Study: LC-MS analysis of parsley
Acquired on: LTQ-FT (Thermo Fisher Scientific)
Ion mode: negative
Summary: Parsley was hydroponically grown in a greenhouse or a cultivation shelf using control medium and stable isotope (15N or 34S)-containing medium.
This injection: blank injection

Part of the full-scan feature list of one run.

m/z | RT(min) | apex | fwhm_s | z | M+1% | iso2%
690.641 | 31.02 | 9.1e2 | 40 | - | - | -
581.597 | 31.06 | 1.5e3 | 17 | - | - | -
526.208 | 31.06 | 1.4e3 | 22 | - | - | -
650.019 | 31.06 | 1.2e3 | 12 | - | - | -
480.452 | 31.06 | 9.3e2 | 15 | - | - | -
552.517 | 31.06 | 7.5e2 | 15 | - | - | -
442.015 | 31.06 | 7.1e2 | 12 | - | - | -
1381.256 | 31.10 | 8.8e2 | 10 | - | - | -
736.694 | 31.14 | 8.6e2 | 27 | - | - | -
690.653 | 31.14 | 7.5e2 | 15 | - | - | -
480.459 | 31.18 | 7.9e2 | 27 | - | - | -
581.607 | 31.21 | 1.2e3 | 17 | - | - | -
526.216 | 31.21 | 1.2e3 | 19 | - | - | -
650.028 | 31.21 | 1.1e3 | 24 | - | - | -
613.921 | 31.21 | 8.8e2 | 22 | - | - | -
650.038 | 31.34 | 1.0e3 | 10 | - | - | -
1381.234 | 31.46 | 8.3e2 | 14 | - | - | -
526.189 | 31.55 | 1.0e3 | 50 | - | - | -
480.437 | 31.55 | 8.0e2 | 50 | - | - | -
1104.980 | 31.58 | 7.0e2 | 35 | - | - | -
480.431 | 31.58 | 7.0e2 | 37 | - | - | -
581.560 | 31.63 | 1.4e3 | 17 | - | - | -
526.173 | 31.63 | 1.3e3 | 18 | - | - | -
649.974 | 31.63 | 1.2e3 | 12 | - | - | -
613.867 | 31.63 | 9.7e2 | 20 | - | - | -
480.420 | 31.63 | 9.2e2 | 12 | - | - | -
690.596 | 31.63 | 7.9e2 | 10 | - | - | -
552.483 | 31.63 | 7.1e2 | 27 | - | - | -
649.998 | 31.72 | 1.1e3 | 60 | - | - | -
1381.205 | 31.72 | 8.9e2 | 59 | - | - | -
613.887 | 31.72 | 8.2e2 | 45 | - | - | -
526.200 | 31.79 | 1.3e3 | 50 | - | - | -
480.443 | 31.79 | 9.9e2 | 30 | - | - | -
690.634 | 31.97 | 8.3e2 | 25 | - | - | -
690.619 | 32.05 | 7.8e2 | 43 | - | - | -
1104.966 | 32.05 | 7.0e2 | 25 | - | - | -
850.018 | 32.09 | 7.0e2 | 10 | - | - | -
581.569 | 32.14 | 1.2e3 | 43 | - | - | -
526.182 | 32.14 | 1.1e3 | 22 | - | - | -
649.986 | 32.14 | 1.1e3 | 45 | - | - | -
